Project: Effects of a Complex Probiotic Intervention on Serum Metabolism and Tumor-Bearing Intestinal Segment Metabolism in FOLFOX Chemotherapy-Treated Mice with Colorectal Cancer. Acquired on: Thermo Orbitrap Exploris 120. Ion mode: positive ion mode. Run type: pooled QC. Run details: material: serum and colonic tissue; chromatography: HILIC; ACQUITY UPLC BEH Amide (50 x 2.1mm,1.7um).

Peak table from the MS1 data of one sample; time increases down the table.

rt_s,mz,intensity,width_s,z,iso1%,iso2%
84,531.310,1.7e6,5,1,30,-
84,514.283,6.0e5,5,1,27,-
84,362.121,5.4e5,6,-,-,-
84,623.411,4.7e5,17,-,-,-
84,253.093,3.6e5,7,-,-,-
84,536.265,3.4e5,5,-,-,-
84,438.358,3.3e5,11,1,34,-
84,552.239,3.1e5,5,1,40,-
84,559.344,2.4e5,4,-,-,-
85,508.303,1.8e6,9,1,29,-
85,291.049,1.3e6,6,-,-,-
85,275.075,6.1e5,7,-,-,-
85,257.124,5.5e5,8,-,-,-
85,296.100,5.4e5,9,-,-,-
85,264.038,4.1e5,7,-,-,-
85,248.064,3.8e5,6,-,-,-
85,393.224,3.7e5,11,-,-,-
85,162.058,3.4e5,4,-,-,-
85,280.127,2.9e5,10,-,-,-
85,836.613,2.6e5,11,-,-,-
85,441.376,2.4e5,11,-,-,-
86,506.287,7.5e5,8,-,-,-
86,724.527,6.4e5,19,-,-,-
86,442.389,5.5e5,12,1,37,-
86,474.358,5.4e5,11,-,-,-
86,409.198,5.3e5,9,1,21,-
86,750.542,4.5e5,18,1,53,-
86,327.106,3.1e5,6,-,-,-
86,752.557,3.0e5,16,-,-,-
86,269.095,3.0e5,7,-,-,-
86,820.525,2.8e5,13,1,60,-
86,764.522,2.4e5,22,-,-,-
87,450.359,3.6e6,12,1,30,-
87,162.066,9.7e5,24,-,-,-
87,334.100,6.6e5,3,-,-,-
87,578.271,5.1e5,11,-,-,-
87,289.150,4.8e5,6,-,-,-
87,99.055,4.8e5,25,-,-,-
87,317.189,4.6e5,5,-,-,-
87,87.055,4.5e5,26,-,-,-
87,156.040,3.5e5,4,-,-,-
87,236.018,2.8e5,11,-,-,-
87,454.273,2.4e5,3,-,-,-
88,264.053,5.6e5,4,-,-,-
88,369.116,4.3e5,7,-,-,-
88,190.050,3.9e5,4,-,-,-
88,306.965,3.7e5,5,-,-,-
88,365.134,3.6e5,11,-,-,-
88,353.143,3.4e5,7,-,-,-
88,269.009,2.5e5,5,-,-,-
88,204.086,2.4e5,13,-,-,-
88,482.288,4.4e5,10,1,29,-
88,381.224,4.2e5,5,-,-,-
88,331.161,3.3e5,7,-,-,-
88,494.361,2.7e5,9,-,-,-
88,317.153,2.5e5,4,-,-,-
89,110.071,4.1e5,28,-,-,-
89,470.326,3.8e5,11,1,38,-
89,341.122,3.5e5,5,-,-,-
89,804.552,3.1e5,13,1,61,-
89,97.039,3.0e5,33,-,-,-
89,303.166,2.9e5,5,-,-,-
89,80.948,2.8e5,18,-,-,-
89,105.066,2.8e5,5,-,-,-
89,725.527,2.7e5,15,-,-,-
90,622.408,1.4e6,17,-,-,-
90,733.557,6.9e5,17,-,-,-
90,780.552,5.3e5,16,1,51,-
90,96.922,4.7e5,14,-,-,-
90,756.553,4.1e5,19,1,54,-
90,796.524,4.1e5,13,1,38,-
90,538.351,3.9e5,13,-,-,-
90,798.539,3.4e5,15,1,50,-
90,113.046,3.3e5,17,-,-,-
90,112.896,3.2e5,18,-,-,-
90,164.057,1.1e6,8,-,-,-
90,446.326,7.9e5,11,1,35,-
90,122.081,5.2e5,32,-,-,-
90,240.069,3.2e5,4,-,-,-
91,414.358,2.9e6,9,1,26,4
92,594.376,1.8e6,13,1,35,8
92,412.342,8.2e5,11,1,33,-
92,72.081,3.5e5,32,-,-,-
92,468.345,3.1e5,5,-,-,-
92,609.395,2.5e5,17,-,-,-
92,155.054,3.3e6,5,-,-,-
92,265.154,2.8e6,5,1,18,-
92,533.325,2.3e6,5,1,32,7
92,480.277,1.2e6,5,1,25,-
92,171.028,1.2e6,5,-,-,-
92,271.092,9.2e5,5,-,-,-
92,538.281,6.7e5,6,1,36,-
92,554.255,6.2e5,5,1,32,-
92,421.247,5.5e5,5,1,25,-
92,90.066,5.2e5,5,-,-,-
92,126.066,5.1e5,7,-,-,-
92,561.356,3.9e5,5,1,30,-
92,478.330,2.5e5,8,-,-,-
93,516.299,9.7e5,5,1,26,-
93,123.988,4.2e5,4,-,-,-
93,376.189,3.7e5,5,-,-,-
93,185.963,3.3e5,5,-,-,-
93,657.290,2.5e5,3,-,-,-
93,217.911,2.5e5,4,-,-,-
94,263.142,2.7e6,7,1,14,5
94,807.636,8.6e5,11,1,55,-
94,201.937,4.0e5,5,-,-,-
94,143.995,3.8e5,5,-,-,-
94,216.098,3.4e5,5,-,-,-
94,186.112,3.2e5,10,-,-,-
94,235.111,3.1e5,5,-,-,-
94,126.102,2.6e5,32,-,-,-
94,336.101,1.9e6,4,1,17,-
94,318.181,7.0e5,6,-,-,-
94,608.392,6.7e5,19,-,-,-
94,210.079,4.4e5,5,-,-,-
94,196.083,3.8e5,5,-,-,-
95,422.326,1.0e6,9,1,24,-
95,831.634,3.6e5,7,1,45,-
95,452.314,3.2e5,8,-,-,-
96,225.090,1.8e6,4,-,-,-
96,835.665,1.1e6,9,1,49,19
96,182.048,7.9e5,4,-,-,-
96,90.410,4.0e5,8,-,-,-
96,350.086,3.4e5,5,-,-,-
96,847.609,2.5e5,7,-,-,-
96,107.967,2.4e5,11,-,-,-
96,219.076,2.4e5,8,-,-,-
96,312.130,2.4e6,5,1,12,-
96,833.650,1.4e6,7,1,59,-
96,849.624,1.1e6,7,1,47,-
96,851.638,7.6e5,9,1,52,20
96,90.186,7.0e5,7,-,-,-
96,799.668,6.9e5,10,1,53,24
97,580.360,1.1e6,11,1,30,-
97,293.059,1.1e6,15,1,14,-
97,394.295,7.3e5,7,1,24,-
97,180.088,7.1e5,6,-,-,-
97,124.024,7.1e5,25,-,-,-
97,165.066,5.1e5,25,-,-,-
97,88.050,4.2e5,30,-,-,-
97,384.310,4.2e5,8,-,-,-
97,805.621,4.0e5,12,1,49,-
97,90.297,3.2e5,7,-,-,-
97,244.129,3.0e5,9,-,-,-
98,136.062,2.9e6,21,-,-,-
98,108.055,2.0e6,33,-,-,-
98,396.311,1.5e6,8,1,28,-
98,335.127,9.4e5,5,-,-,-
98,380.185,7.5e5,4,1,17,-
98,464.386,7.0e5,8,1,33,-
98,227.114,5.5e5,6,-,-,-
98,779.605,4.9e5,7,1,47,-
98,286.089,4.4e5,8,-,-,-
98,797.655,3.5e5,7,1,57,-
98,744.551,3.3e5,11,-,-,-
98,590.454,3.1e5,7,-,-,-
98,408.214,2.6e5,5,-,-,-
98,182.032,2.5e5,19,-,-,-
98,823.607,2.4e5,6,1,47,-
98,781.621,5.9e5,7,1,49,-
98,184.003,3.5e5,17,-,-,-
98,329.182,2.7e5,9,-,-,-
99,336.070,5.6e5,5,-,-,-
99,281.099,4.4e5,4,-,-,-
99,130.159,4.3e5,35,-,-,-
99,302.063,4.0e5,9,-,-,-
99,187.053,3.2e5,7,-,-,-
99,638.437,3.1e5,9,-,-,-
99,416.300,3.0e5,11,-,-,-
99,320.097,2.8e5,5,-,-,-
99,381.311,2.6e5,5,-,-,-
99,418.316,2.5e5,4,-,-,-
99,265.111,2.5e5,9,-,-,-
100,81.066,1.1e6,4,-,-,-
100,392.279,1.0e6,6,1,25,-
100,118.032,8.9e5,28,-,-,-
100,259.103,8.5e5,5,-,-,-
100,562.422,7.9e5,6,1,30,-
100,755.606,4.2e5,6,1,51,-
100,415.291,3.8e5,4,-,-,-
100,795.575,3.0e5,6,1,76,-
100,650.403,2.9e5,9,-,-,-
100,84.181,2.5e5,5,-,-,-
100,370.295,3.6e6,7,1,20,-
100,751.573,1.1e6,7,1,49,-
100,77.951,1.0e6,3,-,-,-
100,132.102,8.6e5,24,-,-,-
100,743.606,6.6e5,6,-,-,-
100,336.138,4.2e5,4,-,-,-
100,356.279,3.8e5,7,-,-,-
100,128.082,2.8e5,28,-,-,-
100,729.074,2.8e5,3,-,-,-
100,168.025,2.6e5,17,-,-,-
101,264.107,2.2e6,11,-,-,-
101,548.407,1.6e6,6,1,33,-
101,78.398,1.5e6,3,-,-,-
101,767.545,9.9e5,7,1,67,-
101,753.589,9.8e5,7,1,43,-
101,81.290,8.7e5,5,-,-,-
